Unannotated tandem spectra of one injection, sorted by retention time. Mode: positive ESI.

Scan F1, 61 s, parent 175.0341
No. Mass int
1 55.9352 133
2 68.9985 32
3 76.0068 36
4 78.9975 42
5 88.9689 150
6 90.9480 35
7 97.0080 220
8 99.8764 37
9 106.9922 588
10 107.9507 94
11 125.0026 1000
12 125.9608 51
13 126.9558 38
14 128.9507 588
15 133.9497 41
16 134.0031 47
17 135.9451 305
18 146.9612 281
19 151.9370 78
20 153.9557 113
21 158.0028 287
22 158.9613 76
23 166.0289 52
24 175.0339 200

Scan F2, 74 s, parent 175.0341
No. Mass int
1 55.9353 153
2 88.9690 172
3 90.9482 68
4 97.0080 235
5 106.9922 793
6 107.9507 148
7 114.9721 70
8 125.0025 1000
9 125.9612 89
10 126.9213 44
11 126.9557 64
12 128.9507 848
13 129.0914 60
14 135.9453 297
15 146.9612 355
16 148.0184 65
17 151.9374 110
18 153.9559 143
19 158.0026 372
20 158.9615 105
21 166.0294 111
22 175.0338 276

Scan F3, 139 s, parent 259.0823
No. Mass int
1 53.9641 56
2 62.9061 57
3 62.9824 66
4 64.9438 68
5 78.8825 65
6 80.9485 101
7 81.9495 78
8 88.1077 67
9 132.9046 68
10 170.9792 72
11 203.8459 66
12 232.0703 81
13 259.0822 1000

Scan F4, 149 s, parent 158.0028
No. Mass int
1 55.9351 324
2 70.0658 20
3 70.9585 22
4 72.0814 81
5 72.9378 123
6 78.9976 146
7 88.9689 92
8 90.9481 140
9 90.9771 229
10 95.0860 24
11 97.0080 438
12 98.0968 95
13 106.9922 830
14 107.9507 112
15 108.9585 21
16 111.9685 49
17 113.9638 626
18 114.9717 34
19 125.0026 1000
20 125.9611 76
21 128.9508 550
22 130.0077 23
23 131.9742 246
24 135.9453 286
25 141.1382 23
26 141.9585 49
27 146.9611 143
28 148.0183 24
29 149.9850 21
30 153.9558 85
31 158.0027 27

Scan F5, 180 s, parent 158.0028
No. Mass int
1 55.9351 238
2 70.0658 35
3 72.0814 193
4 72.9377 115
5 78.9976 162
6 88.9688 71
7 90.9481 127
8 90.9770 403
9 95.0860 22
10 97.0079 498
11 97.0652 23
12 98.0968 111
13 105.9351 22
14 106.9922 922
15 107.9504 63
16 111.9684 30
17 112.0758 31
18 113.1074 36
19 113.9638 431
20 114.0915 30
21 125.0025 1000
22 125.9611 52
23 126.0059 25
24 128.9508 428
25 129.9787 28
26 130.0076 21
27 131.9741 244
28 135.9453 222
29 141.1386 27
30 141.9585 61
31 146.9613 156
32 148.0183 35
33 153.9558 69
34 158.0027 33

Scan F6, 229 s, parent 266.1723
No. Mass int
1 64.9011 27
2 69.9134 35
3 80.9484 63
4 90.9770 133
5 93.0706 24
6 163.1113 31
7 172.0457 32
8 181.9868 30
9 193.8739 31
10 199.8719 30
11 266.1722 1000

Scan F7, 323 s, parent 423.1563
No. Mass int
1 59.9033 27
2 64.9780 60
3 69.9145 31
4 80.9483 150
5 82.9454 274
6 90.9771 1000
7 149.0471 35
8 158.9639 114
9 191.0079 38
10 218.9198 79
11 220.9344 386
12 258.8943 60
13 288.9210 221
14 406.7763 36

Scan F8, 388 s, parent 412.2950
No. Mass int
1 59.9008 28
2 80.9484 175
3 82.9454 117
4 90.9771 444
5 124.1246 29
6 140.0683 54
7 140.1804 28
8 158.9639 114
9 216.9224 41
10 218.9188 57
11 226.9503 30
12 376.3180 1000
13 377.3212 262
14 389.9776 37
15 412.2941 36

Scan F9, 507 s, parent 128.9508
No. Mass int
1 77.9992 71
2 84.0812 21
3 86.0068 65
4 87.0045 1000
5 88.9530 29
6 96.0097 126
7 111.9685 40
8 112.9669 29
9 113.9638 658

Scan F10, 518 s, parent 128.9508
No. Mass int
1 77.9992 71
2 84.0813 26
3 86.0068 71
4 87.0045 1000
5 96.0097 123
6 97.0079 48
7 111.9686 44
8 113.9638 654

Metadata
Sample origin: Homo sapiens
Instrument: Q Exactive
Material: blood plasma
Dataset: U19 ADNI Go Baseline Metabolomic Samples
